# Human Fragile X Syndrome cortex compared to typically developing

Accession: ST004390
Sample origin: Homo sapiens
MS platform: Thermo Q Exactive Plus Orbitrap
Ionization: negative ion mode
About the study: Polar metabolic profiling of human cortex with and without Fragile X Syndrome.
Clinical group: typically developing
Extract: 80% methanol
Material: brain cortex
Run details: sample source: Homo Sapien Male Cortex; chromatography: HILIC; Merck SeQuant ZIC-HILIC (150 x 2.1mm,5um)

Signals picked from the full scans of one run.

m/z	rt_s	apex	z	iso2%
383.100	500	1.7e6	1	3
299.025	500	4.5e5	1	5
145.061	501	4.4e7	1	1
89.023	501	1.1e7	-	-
127.050	501	4.7e6	1	2
102.055	501	7.0e5	-	-
126.002	501	6.4e5	-	-
294.029	501	4.0e5	-	-
399.095	501	3.8e5	-	-
144.066	502	9.7e5	1	6
170.045	502	8.5e5	1	-
115.002	502	5.0e5	-	-
167.043	502	4.2e5	-	-
188.056	504	2.3e7	1	1
161.045	504	4.2e6	1	1
131.045	504	1.2e6	1	-
99.044	504	4.0e5	-	-
682.129	504	3.6e5	-	-
94.979	505	2.3e6	-	-
144.066	505	8.3e5	-	-
79.956	505	6.7e5	-	-
200.056	505	6.5e5	1	-
124.006	507	2.2e7	-	-
89.023	507	1.2e7	1	-
87.007	507	1.4e6	-	-
126.002	507	1.0e6	1	-
116.070	507	9.5e5	-	-
157.122	507	9.0e5	-	-
76.969	507	8.9e5	-	-
271.004	507	6.7e5	1	11
363.074	507	4.7e5	1	-
121.028	507	3.4e5	-	-
114.055	507	3.3e5	-	-
379.069	507	9.1e5	1	-
130.050	508	5.6e5	-	-
204.051	508	3.6e5	-	-
300.040	508	8.2e5	1	6
144.066	509	6.3e5	-	-
125.010	509	5.0e5	-	-
175.024	511	6.0e7	1	1
114.018	511	9.1e5	-	-
358.047	511	7.7e5	-	-
174.016	511	6.8e5	-	-
351.057	511	3.6e5	1	-
359.043	511	2.9e6	1	4
115.002	512	2.9e6	1	-
76.969	512	9.1e5	-	-
112.039	514	4.9e5	-	-
175.017	514	3.4e5	-	-
114.018	515	2.3e6	1	-
174.032	515	6.8e5	-	-
94.979	517	2.4e6	-	-
350.073	517	6.9e5	1	3
93.033	518	1.3e6	-	-
96.968	518	6.2e5	-	-
431.091	518	1.1e6	1	14
88.039	521	4.9e6	-	-
114.018	522	4.0e6	-	-
174.032	522	1.3e6	-	-
174.026	522	3.6e5	-	-
112.039	524	1.3e6	-	-
174.046	524	1.3e6	-	-
157.122	524	7.6e5	-	-
306.077	524	1.0e7	1	4
174.047	525	1.6e6	-	-
76.969	525	8.1e5	-	-
74.023	526	5.1e5	-	-
93.033	528	1.2e6	-	-
214.048	529	1.5e7	1	-
128.034	529	8.9e6	-	-
102.055	529	6.9e6	-	-
115.002	529	2.5e6	-	-
78.958	529	1.3e6	-	-
96.968	529	8.8e5	-	-
182.058	529	7.3e5	-	-
174.114	529	5.5e5	-	-
110.984	529	3.9e5	-	-
146.045	531	4.9e7	1	1
174.032	531	1.8e6	-	-
168.027	531	5.6e5	-	-
244.059	531	3.3e5	-	-
112.039	532	1.9e6	-	-
104.034	532	8.9e5	-	-
174.016	532	7.2e5	-	-
89.023	534	9.4e6	-	-
156.029	534	3.5e6	-	-
115.002	534	2.6e6	-	-
74.023	534	7.5e5	-	-
174.040	535	2.8e8	1	1
130.050	535	2.0e7	1	-
114.018	535	5.8e6	1	-
78.958	535	1.3e6	-	-
129.038	535	5.0e5	-	-
146.051	535	3.4e5	-	-
88.039	536	8.1e6	1	-
175.037	536	1.1e6	-	-
76.969	536	6.8e5	-	-
174.032	538	1.8e6	-	-
174.033	538	1.3e6	-	-
93.033	538	1.2e6	-	-
76.969	541	7.3e5	-	-
300.049	541	4.7e5	-	-
371.071	542	4.0e5	-	-
89.023	543	1.0e7	-	-
112.050	543	1.3e6	1	-
426.023	543	7.4e5	-	-
131.081	543	5.9e5	-	-
174.087	543	3.3e5	-	-
239.115	544	4.3e6	1	-
133.032	546	1.0e6	-	-
217.083	546	4.2e5	-	-
93.033	548	1.3e6	-	-
171.006	548	1.1e6	-	-
186.040	548	3.9e5	-	-
132.029	549	2.3e7	1	1
247.093	551	5.6e5	1	2
287.050	552	4.9e5	1	3
89.023	553	8.4e6	-	-
273.038	553	2.5e6	1	-
606.075	553	7.6e5	1	6
115.003	555	7.1e5	-	-
78.958	556	4.3e5	-	-
117.018	559	5.9e6	1	1
89.023	561	8.7e6	-	-
94.979	561	2.5e6	-	-
112.050	561	1.3e6	-	-
93.033	561	1.2e6	-	-
203.067	561	3.6e5	-	-
147.029	562	3.7e6	1	1
129.018	562	1.2e6	1	-
76.969	562	9.2e5	-	-
73.028	562	7.2e5	1	-
274.105	562	4.1e5	1	-
233.078	564	9.3e5	1	-
258.038	567	1.1e6	1	2
260.089	567	4.5e5	1	-
130.050	568	4.9e5	-	-
96.968	569	5.2e6	-	-
78.958	569	5.0e6	-	-
239.016	569	1.2e6	1	11
116.070	569	6.6e5	-	-
191.019	569	4.5e5	1	-
135.029	571	8.1e5	-	-
157.122	571	7.2e5	-	-
229.012	573	1.0e6	1	2
140.011	574	3.5e6	1	-
78.958	575	1.3e7	-	-
237.989	577	4.1e5	-	-
115.002	577	3.4e5	-	-
96.968	578	2.4e7	-	-
106.040	578	3.3e5	-	-
78.958	583	1.9e7	1	1
89.023	583	8.9e6	-	-
112.050	583	9.4e5	-	-
102.055	583	5.4e5	-	-
512.823	584	9.1e5	1	6
96.968	585	2.9e7	1	1
78.958	585	2.0e7	1	1
176.935	585	1.1e7	1	2
414.846	585	2.5e6	-	-
93.033	585	1.2e6	-	-
314.906	586	3.7e5	-	-
194.946	587	1.1e7	1	-
112.050	587	1.2e6	-	-
158.924	587	1.2e6	-	-
292.924	587	1.0e6	-	-
221.060	588	2.6e6	1	5
76.969	591	6.8e5	-	-
96.968	593	2.7e7	-	-
93.033	593	1.3e6	-	-
133.013	594	1.8e7	-	-
115.002	594	2.2e6	1	1
261.029	594	6.4e5	1	5
78.958	596	1.2e7	-	-
112.050	596	1.5e6	-	-
445.053	596	5.6e5	1	3
87.007	596	3.3e5	-	-
130.086	597	1.6e6	-	-
134.016	597	8.5e5	-	-
116.070	597	6.7e5	-	-
333.059	597	4.5e6	1	3
334.880	597	1.2e6	1	5
387.010	598	5.1e5	1	4
357.000	598	4.9e5	1	3
325.184	598	4.5e5	1	-
216.928	600	4.2e5	-	-
289.033	600	3.5e6	1	2
254.913	600	2.8e6	-	-
236.902	600	2.5e6	-	-
560.141	600	7.8e5	1	5
314.880	600	4.8e5	-	-
96.968	601	1.7e7	-	-
565.048	601	2.0e6	1	5
76.969	601	6.6e5	-	-
321.063	603	2.0e6	1	3
320.067	603	5.2e5	-	-
285.019	603	9.2e5	1	-
311.169	603	4.3e5	1	-
174.946	604	3.7e6	-	-
272.000	604	9.6e5	1	2
